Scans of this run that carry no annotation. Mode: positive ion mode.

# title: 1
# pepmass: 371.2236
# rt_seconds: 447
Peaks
mz 105.0023; I 53
mz 115.0560; I 61
mz 123.0108; I 49
mz 127.9673; I 80
mz 139.1335; I 60
mz 143.0688; I 68
mz 167.1766; I 32
mz 185.0805; I 54
mz 213.0124; I 68
mz 250.9759; I 47
mz 263.2262; I 35
mz 267.0094; I 96
mz 279.2390; I 75
mz 285.0060; I 57
mz 286.0125; I 49
mz 289.1835; I 24
mz 312.2677; I 20
mz 313.2819; I 50
mz 315.1603; I 56
mz 325.3193; I 49
mz 329.1693; I 78
mz 329.2422; I 59
mz 330.9990; I 24
mz 331.1759; I 58
mz 333.2591; I 54
mz 337.3462; I 72
mz 352.2436; I 71
mz 355.0646; I 256
mz 355.3403; I 21
mz 356.0727; I 116
mz 357.0660; I 78
mz 365.3864; I 11
mz 367.8681; I 31
mz 369.2844; I 76
mz 369.3779; I 34
mz 371.2257; I 999

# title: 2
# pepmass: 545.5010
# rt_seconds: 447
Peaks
mz 101.0692; I 50
mz 110.1051; I 55
mz 123.1154; I 57
mz 190.0287; I 83
mz 236.0695; I 56
mz 247.2388; I 39
mz 271.2647; I 62
mz 284.1189; I 27
mz 298.0546; I 41
mz 305.3208; I 37
mz 357.1700; I 25
mz 360.3038; I 29
mz 404.3417; I 25
mz 409.3206; I 27
mz 442.2100; I 32
mz 445.3886; I 36
mz 454.2950; I 48
mz 463.2059; I 47
mz 470.3954; I 82
mz 472.4085; I 51
mz 475.7144; I 66
mz 480.1234; I 38
mz 488.1914; I 45
mz 496.6729; I 29
mz 499.5980; I 23
mz 526.1051; I 62
mz 527.3849; I 31
mz 527.4407; I 42
mz 528.5033; I 39
mz 529.3417; I 66
mz 541.4732; I 33
mz 542.4803; I 31
mz 543.3389; I 33
mz 543.4896; I 526
mz 545.5043; I 999

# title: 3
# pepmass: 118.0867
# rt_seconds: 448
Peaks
mz 101.0992; I 92
mz 118.0865; I 999

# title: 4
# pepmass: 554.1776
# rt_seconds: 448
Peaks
mz 207.0318; I 78
mz 223.0637; I 453
mz 224.0602; I 84
mz 225.0389; I 121
mz 225.0597; I 117
mz 264.0930; I 46
mz 266.9983; I 101
mz 281.0488; I 120
mz 282.0462; I 64
mz 285.0064; I 79
mz 297.0818; I 168
mz 299.0628; I 176
mz 355.0691; I 215
mz 356.0695; I 214
mz 357.0774; I 72
mz 359.0268; I 56
mz 371.1013; I 999
mz 372.1013; I 443
mz 373.0987; I 194
mz 374.0956; I 46
mz 445.1229; I 54

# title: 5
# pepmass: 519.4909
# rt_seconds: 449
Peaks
mz 123.1166; I 184
mz 225.0422; I 37
mz 283.0369; I 27
mz 299.0578; I 40
mz 326.9591; I 32
mz 380.3513; I 55
mz 444.3831; I 209
mz 445.3839; I 92
mz 446.3943; I 277
mz 447.3994; I 88
mz 517.4734; I 640
mz 519.4857; I 999

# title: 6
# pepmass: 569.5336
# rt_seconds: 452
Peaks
mz 99.0612; I 17
mz 113.0768; I 17
mz 117.0297; I 12
mz 117.0714; I 14
mz 118.0432; I 12
mz 123.0823; I 14
mz 145.1046; I 16
mz 160.0617; I 11
mz 168.1011; I 13
mz 182.9916; I 13
mz 195.1008; I 14
mz 204.2547; I 15
mz 207.0995; I 11
mz 211.0888; I 13
mz 222.0627; I 11
mz 240.2376; I 13
mz 254.0455; I 17
mz 296.2844; I 11
mz 299.2292; I 13
mz 312.9556; I 11
mz 313.2781; I 12
mz 317.2497; I 26
mz 318.2514; I 14
mz 324.9940; I 13
mz 334.2504; I 16
mz 400.9887; I 11
mz 497.3594; I 12
mz 524.4106; I 14
mz 535.4918; I 12
mz 551.5169; I 56
mz 551.5639; I 15
mz 552.5221; I 56
mz 553.4951; I 17
mz 566.3432; I 14
mz 567.3610; I 17
mz 569.5314; I 999

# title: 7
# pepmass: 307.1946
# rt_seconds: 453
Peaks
mz 85.0988; I 51
mz 95.0862; I 116
mz 102.9670; I 54
mz 102.9837; I 144
mz 120.9938; I 999
mz 139.0062; I 195
mz 140.0077; I 64
mz 165.1584; I 45
mz 169.1950; I 42
mz 183.9870; I 52
mz 193.1872; I 46
mz 219.1783; I 41
mz 237.1803; I 77
mz 241.2255; I 44
mz 271.8965; I 48
mz 290.2915; I 41
mz 305.2104; I 59
mz 305.2410; I 124
mz 305.2780; I 49
mz 307.1955; I 86

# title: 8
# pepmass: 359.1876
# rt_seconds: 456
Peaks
mz 83.0108; I 235
mz 86.9516; I 63
mz 103.0402; I 108
mz 142.9999; I 61
mz 171.0974; I 93
mz 189.1120; I 231
mz 256.1373; I 87
mz 273.1495; I 418
mz 274.1674; I 60
mz 289.2871; I 52
mz 297.2753; I 130
mz 299.2422; I 137
mz 311.2896; I 101
mz 313.2170; I 79
mz 315.1589; I 999
mz 316.1499; I 113
mz 317.1419; I 71
mz 317.2398; I 128
mz 319.2288; I 102
mz 339.3251; I 67
mz 340.3297; I 79
mz 340.3592; I 105
mz 356.1927; I 93
mz 357.2717; I 133
mz 357.3074; I 160
mz 359.1850; I 414

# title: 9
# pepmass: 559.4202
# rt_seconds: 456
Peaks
mz 81.0706; I 53
mz 175.1350; I 58
mz 180.1494; I 64
mz 191.1557; I 34
mz 227.0745; I 36
mz 228.1232; I 43
mz 233.0761; I 49
mz 241.2151; I 46
mz 254.0534; I 33
mz 283.1543; I 30
mz 292.2190; I 33
mz 302.1787; I 30
mz 319.1673; I 53
mz 328.0667; I 27
mz 344.1681; I 34
mz 362.2278; I 33
mz 363.2169; I 34
mz 392.1768; I 35
mz 403.0945; I 22
mz 433.3151; I 27
mz 437.1648; I 50
mz 439.1354; I 32
mz 486.4396; I 22
mz 498.2869; I 32
mz 498.3420; I 13
mz 499.3015; I 30
mz 500.3768; I 35
mz 515.3397; I 28
mz 519.2620; I 126
mz 520.2668; I 30
mz 540.4017; I 13
mz 543.4093; I 39
mz 553.4183; I 20
mz 559.4192; I 999

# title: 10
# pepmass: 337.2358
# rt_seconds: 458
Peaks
mz 99.1155; I 50
mz 153.1586; I 48
mz 185.1938; I 53
mz 187.9456; I 37
mz 223.2159; I 22
mz 249.1126; I 40
mz 277.2545; I 38
mz 295.2719; I 37
mz 296.3172; I 52
mz 300.8778; I 46
mz 308.8660; I 52
mz 315.9406; I 34
mz 331.2182; I 34
mz 334.2098; I 16
mz 335.2204; I 30
mz 335.2990; I 73
mz 337.2315; I 999

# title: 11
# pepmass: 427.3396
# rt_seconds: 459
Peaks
mz 129.9970; I 23
mz 141.0511; I 71
mz 144.0924; I 75
mz 149.1329; I 109
mz 167.0593; I 24
mz 175.0664; I 35
mz 177.0410; I 26
mz 177.1687; I 27
mz 186.0537; I 49
mz 189.0903; I 46
mz 201.1652; I 32
mz 214.0523; I 22
mz 215.0839; I 40
mz 229.1953; I 48
mz 231.0176; I 74
mz 232.0618; I 213
mz 233.0566; I 41
mz 234.0759; I 51
mz 234.2331; I 91
mz 236.2067; I 29
mz 259.0767; I 72
mz 275.2344; I 34
mz 320.3282; I 38
mz 332.2619; I 13
mz 334.2111; I 29
mz 369.2497; I 35
mz 379.3792; I 53
mz 391.3665; I 46
mz 392.3620; I 24
mz 400.1966; I 40
mz 424.4586; I 41
mz 425.2989; I 40
mz 425.3172; I 47
mz 425.3701; I 43
mz 425.4797; I 45
mz 427.3378; I 999

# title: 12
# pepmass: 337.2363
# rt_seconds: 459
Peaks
mz 182.9727; I 88
mz 184.9928; I 202
mz 226.0317; I 147
mz 251.9811; I 196
mz 260.0129; I 147
mz 288.0113; I 100
mz 289.2819; I 165
mz 296.3224; I 27
mz 303.2639; I 137
mz 315.9315; I 177
mz 319.2619; I 116
mz 335.3257; I 145
mz 337.2333; I 999

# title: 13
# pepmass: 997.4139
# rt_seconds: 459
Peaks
mz 187.0231; I 54
mz 260.0204; I 123
mz 288.0192; I 99
mz 304.0104; I 585
mz 305.0130; I 61
mz 306.0079; I 75
mz 313.0164; I 58
mz 331.0227; I 283
mz 332.0258; I 41
mz 472.1978; I 141
mz 473.1968; I 41
mz 499.2079; I 999
mz 500.2137; I 219
mz 501.2036; I 116
mz 521.1916; I 58

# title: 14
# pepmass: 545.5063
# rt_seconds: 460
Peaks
mz 81.0697; I 43
mz 123.1196; I 99
mz 137.1375; I 19
mz 190.1725; I 22
mz 210.1433; I 18
mz 219.1683; I 17
mz 221.1539; I 20
mz 224.1644; I 27
mz 225.1651; I 16
mz 227.1292; I 23
mz 231.2126; I 24
mz 239.1182; I 16
mz 240.1743; I 16
mz 243.1307; I 17
mz 281.2448; I 25
mz 313.0151; I 16
mz 359.3356; I 17
mz 360.3344; I 16
mz 361.3517; I 25
mz 373.3462; I 16
mz 378.2920; I 17
mz 381.2330; I 16
mz 390.3403; I 18
mz 404.3537; I 24
mz 406.3669; I 64
mz 470.4040; I 48
mz 472.4115; I 138
mz 473.4203; I 30
mz 475.2706; I 19
mz 499.3752; I 19
mz 514.7860; I 16
mz 536.2277; I 28
mz 543.3170; I 32
mz 543.3834; I 26
mz 543.4858; I 187
mz 545.5046; I 999

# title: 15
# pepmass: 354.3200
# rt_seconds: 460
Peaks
mz 83.0854; I 141
mz 89.0003; I 133
mz 89.0404; I 141
mz 95.0159; I 108
mz 99.0615; I 61
mz 109.1046; I 159
mz 119.0536; I 154
mz 147.0808; I 120
mz 151.1451; I 112
mz 161.1078; I 135
mz 181.1389; I 102
mz 184.0689; I 110
mz 185.1232; I 174
mz 208.0867; I 133
mz 211.1558; I 136
mz 249.1767; I 333
mz 249.2536; I 75
mz 251.2599; I 105
mz 262.2302; I 64
mz 293.2117; I 128
mz 295.2794; I 218
mz 296.2751; I 89
mz 309.3146; I 80
mz 313.2800; I 350
mz 314.2850; I 95
mz 315.2921; I 97
mz 331.1912; I 130
mz 331.2635; I 120
mz 331.3015; I 999
mz 332.3080; I 454
mz 336.2946; I 103
mz 342.1222; I 56
mz 344.2064; I 128
mz 349.3245; I 69
mz 352.2993; I 112
mz 354.3198; I 878

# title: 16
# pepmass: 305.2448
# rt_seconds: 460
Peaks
mz 176.9551; I 145
mz 221.0668; I 147
mz 234.8170; I 138
mz 260.0339; I 107
mz 267.9090; I 151
mz 268.0067; I 22
mz 305.2483; I 999

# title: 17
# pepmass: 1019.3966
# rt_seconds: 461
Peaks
mz 101.0674; I 90
mz 184.0741; I 96
mz 206.0623; I 106
mz 251.0647; I 92
mz 257.1513; I 72
mz 306.8988; I 83
mz 344.2275; I 113
mz 355.2467; I 70
mz 358.7892; I 70
mz 436.0910; I 105
mz 507.3984; I 91
mz 516.2709; I 65
mz 519.2469; I 68
mz 521.1987; I 999
mz 521.3320; I 78
mz 521.3718; I 42
mz 522.2012; I 327
mz 522.3531; I 65
mz 530.9582; I 68
mz 536.3315; I 74
mz 541.3090; I 82
mz 560.3536; I 46
mz 560.4956; I 52
mz 563.4609; I 72
mz 567.3840; I 58
mz 583.0309; I 64
mz 730.5528; I 49
mz 765.4604; I 184
mz 852.7268; I 92
mz 955.4895; I 74
mz 971.4333; I 60
mz 984.3885; I 59
mz 1016.4447; I 70

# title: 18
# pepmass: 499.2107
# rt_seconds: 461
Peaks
mz 173.0066; I 48
mz 179.0735; I 61
mz 184.8878; I 55
mz 187.0216; I 191
mz 227.0375; I 75
mz 247.2407; I 48
mz 257.2457; I 45
mz 260.0163; I 70
mz 288.0175; I 120
mz 291.0718; I 44
mz 303.9253; I 44
mz 304.0109; I 999
mz 305.0130; I 100
mz 306.0054; I 183
mz 308.0285; I 53
mz 313.0199; I 73
mz 331.0272; I 166
mz 447.3874; I 47
mz 456.2749; I 45
mz 463.3851; I 41
mz 472.1516; I 47
mz 472.1964; I 61
mz 473.1895; I 80
mz 481.3516; I 54
mz 497.2893; I 116

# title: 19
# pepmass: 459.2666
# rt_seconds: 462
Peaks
mz 157.0879; I 63
mz 158.0096; I 61
mz 172.0283; I 52
mz 181.1210; I 43
mz 252.0623; I 36
mz 263.0428; I 64
mz 263.2108; I 59
mz 273.1133; I 55
mz 291.0762; I 500
mz 292.0786; I 33
mz 347.1404; I 461
mz 347.1995; I 39
mz 348.1429; I 284
mz 349.2695; I 34
mz 382.2805; I 39
mz 393.3380; I 34
mz 397.3095; I 34
mz 399.3460; I 31
mz 403.2033; I 570
mz 404.2086; I 311
mz 405.1987; I 49
mz 421.3284; I 41
mz 440.2747; I 24
mz 442.4099; I 32
mz 444.2323; I 33
mz 457.2958; I 35
mz 457.3456; I 54
mz 459.2664; I 999

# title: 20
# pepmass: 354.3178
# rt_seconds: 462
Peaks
mz 109.0995; I 53
mz 125.0978; I 64
mz 128.0923; I 81
mz 147.0831; I 118
mz 181.0995; I 73
mz 238.8792; I 67
mz 249.1847; I 184
mz 292.3018; I 83
mz 311.2293; I 42
mz 312.2364; I 85
mz 313.2836; I 147
mz 314.3050; I 54
mz 331.3037; I 944
mz 332.2949; I 61
mz 352.3577; I 82
mz 354.3175; I 999

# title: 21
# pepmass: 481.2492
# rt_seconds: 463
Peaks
mz 100.0768; I 78
mz 125.0980; I 55
mz 196.0163; I 60
mz 202.1470; I 84
mz 239.9121; I 77
mz 279.0420; I 71
mz 291.1057; I 39
mz 299.0579; I 88
mz 301.1913; I 76
mz 308.1984; I 34
mz 311.0259; I 64
mz 313.1902; I 32
mz 315.0890; I 67
mz 343.1564; I 55
mz 364.7446; I 51
mz 375.0473; I 38
mz 383.3384; I 43
mz 398.2087; I 33
mz 421.2310; I 24
mz 421.3107; I 22
mz 423.3315; I 50
mz 438.2564; I 42
mz 439.2897; I 142
mz 445.0338; I 11
mz 463.3806; I 49
mz 464.3926; I 47
mz 478.3428; I 38
mz 479.2581; I 96
mz 479.3372; I 159
mz 481.2493; I 999

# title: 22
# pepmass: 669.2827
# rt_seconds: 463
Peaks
mz 161.0900; I 70
mz 185.1112; I 77
mz 188.0310; I 61
mz 210.0664; I 48
mz 212.0133; I 71
mz 212.0791; I 45
mz 240.0447; I 96
mz 248.0146; I 69
mz 253.0688; I 46
mz 261.9336; I 42
mz 266.0619; I 65
mz 268.0481; I 136
mz 286.0546; I 748
mz 303.9665; I 61
mz 309.2064; I 57
mz 328.8184; I 49
mz 340.1920; I 49
mz 344.0829; I 83
mz 364.7906; I 52
mz 377.1978; I 47
mz 383.2943; I 76
mz 385.2358; I 52
mz 385.2826; I 70
mz 413.2991; I 63
mz 421.2633; I 46
mz 422.2699; I 119
mz 429.2507; I 42
mz 454.2442; I 999
mz 454.3075; I 51
mz 455.2470; I 409
mz 456.2423; I 229
mz 541.3467; I 48
mz 625.2531; I 44
mz 665.5825; I 56

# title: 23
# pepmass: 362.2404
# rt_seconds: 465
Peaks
mz 185.0579; I 476
mz 186.0628; I 88
mz 243.1016; I 217
mz 244.0998; I 105
mz 268.2749; I 105
mz 273.1462; I 999
mz 274.1501; I 145
mz 342.3082; I 107
mz 362.2353; I 68

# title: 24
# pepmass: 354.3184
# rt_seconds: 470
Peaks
mz 77.0033; I 230
mz 89.0413; I 210
mz 97.0994; I 275
mz 99.0611; I 239
mz 99.0787; I 326
mz 100.0617; I 258
mz 101.0701; I 202
mz 113.0774; I 168
mz 115.0338; I 323
mz 127.1168; I 199
mz 131.0927; I 199
mz 132.0892; I 202
mz 147.1069; I 81
mz 189.1641; I 244
mz 195.1710; I 163
mz 215.0350; I 177
mz 249.1935; I 180
mz 265.1830; I 412
mz 293.2551; I 194
mz 295.7257; I 98
mz 316.3055; I 210
mz 329.2765; I 95
mz 331.3024; I 561
mz 331.3332; I 272
mz 332.2796; I 118
mz 332.3139; I 188
mz 335.2942; I 157
mz 337.3191; I 188
mz 338.2996; I 149
mz 338.3714; I 140
mz 352.3458; I 138
mz 354.3237; I 999

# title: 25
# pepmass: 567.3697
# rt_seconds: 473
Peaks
mz 89.0593; I 33
mz 169.1575; I 41
mz 277.1751; I 809
mz 278.1779; I 70
mz 279.1886; I 110
mz 280.1908; I 50
mz 313.1821; I 42
mz 327.1593; I 509
mz 328.1662; I 107
mz 329.1752; I 194
mz 525.3129; I 48
mz 551.4470; I 36
mz 558.8700; I 44
mz 565.3516; I 46
mz 565.4685; I 55
mz 567.3689; I 999

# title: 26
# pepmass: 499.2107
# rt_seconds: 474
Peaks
mz 187.0218; I 134
mz 227.0425; I 203
mz 258.0060; I 40
mz 260.0190; I 65
mz 288.0142; I 188
mz 304.0115; I 999
mz 305.0147; I 144
mz 306.0125; I 105
mz 313.0112; I 132
mz 331.0204; I 146
mz 472.1961; I 172
mz 499.2093; I 52

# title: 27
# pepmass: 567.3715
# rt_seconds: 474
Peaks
mz 121.9977; I 36
mz 123.1189; I 43
mz 193.0189; I 60
mz 194.0220; I 34
mz 195.0079; I 29
mz 212.0267; I 35
mz 213.0220; I 30
mz 216.0947; I 28
mz 257.2027; I 48
mz 277.1775; I 556
mz 278.1931; I 86
mz 279.1922; I 78
mz 280.3427; I 27
mz 288.0149; I 27
mz 293.0412; I 25
mz 313.1774; I 42
mz 327.1628; I 344
mz 328.1630; I 181
mz 329.1722; I 105
mz 343.9388; I 34
mz 360.1868; I 33
mz 361.1906; I 24
mz 381.0958; I 23
mz 451.3673; I 25
mz 472.1992; I 25
mz 485.2808; I 34
mz 493.3871; I 27
mz 525.2762; I 26
mz 526.3211; I 30
mz 535.7285; I 31
mz 547.1651; I 42
mz 551.4512; I 35
mz 562.9156; I 31
mz 564.3583; I 26
mz 565.4069; I 35
mz 567.3677; I 999

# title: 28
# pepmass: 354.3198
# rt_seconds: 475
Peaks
mz 99.0591; I 110
mz 116.0567; I 91
mz 141.1040; I 116
mz 159.1299; I 166
mz 163.1452; I 94
mz 191.0993; I 93
mz 234.1875; I 97
mz 241.1222; I 77
mz 248.1323; I 124
mz 249.1837; I 247
mz 265.1745; I 129
mz 276.0392; I 74
mz 313.2997; I 286
mz 317.2265; I 91
mz 317.3179; I 129
mz 321.1768; I 219
mz 331.3007; I 702
mz 332.3091; I 293
mz 335.8011; I 51
mz 337.3330; I 63
mz 339.3022; I 110
mz 349.3115; I 100
mz 350.3056; I 100
mz 354.3179; I 999

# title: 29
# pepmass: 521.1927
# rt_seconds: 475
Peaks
mz 124.0873; I 7
mz 137.0585; I 9
mz 177.0197; I 7
mz 218.1280; I 9
mz 218.9205; I 15
mz 278.0904; I 11
mz 279.1060; I 8
mz 288.0210; I 9
mz 290.0285; I 11
mz 296.9784; I 7
mz 304.0009; I 7
mz 306.0003; I 7
mz 307.0183; I 16
mz 310.0928; I 7
mz 320.1944; I 10
mz 334.0179; I 7
mz 334.9906; I 20
mz 337.0092; I 13
mz 337.2635; I 8
mz 349.1703; I 8
mz 363.2375; I 7
mz 365.1962; I 7
mz 382.4120; I 12
mz 426.7590; I 7
mz 427.1865; I 8
mz 443.3120; I 8
mz 445.3787; I 8
mz 475.2047; I 10
mz 494.1806; I 10
mz 504.1450; I 8
mz 506.3256; I 8
mz 518.4730; I 7
mz 519.3166; I 25
mz 519.3817; I 12
mz 519.4752; I 22
mz 521.1902; I 999

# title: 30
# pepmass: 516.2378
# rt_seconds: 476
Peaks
mz 87.0173; I 49
mz 109.0991; I 54
mz 179.1422; I 59
mz 183.1750; I 74
mz 187.0191; I 84
mz 193.1487; I 63
mz 195.1386; I 542
mz 214.0349; I 79
mz 217.9613; I 48
mz 227.0389; I 129
mz 230.0412; I 55
mz 244.1016; I 71
mz 260.0177; I 147
mz 264.0964; I 50
mz 268.0297; I 51
mz 287.0322; I 104
mz 288.0149; I 248
mz 290.0137; I 137
mz 304.0106; I 999
mz 305.0044; I 105
mz 306.0105; I 85
mz 313.0075; I 148
mz 331.0243; I 212
mz 334.0140; I 53
mz 347.1484; I 88
mz 348.1560; I 61
mz 365.8013; I 51
mz 369.2682; I 56
mz 371.2306; I 51
mz 472.1969; I 315
mz 472.2468; I 67
mz 473.2002; I 91
mz 499.2159; I 292
mz 499.3083; I 51
mz 500.2187; I 200
mz 501.1981; I 68

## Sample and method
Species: Homo sapiens
Acquired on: maXis
Sample: material: saliva; dentition stage: Mixed; clinical group: healthy, caries free; method: C18 reverse phase, ESI positive, maXis; extract: methanol-water (4:1)
Data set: Children Saliva
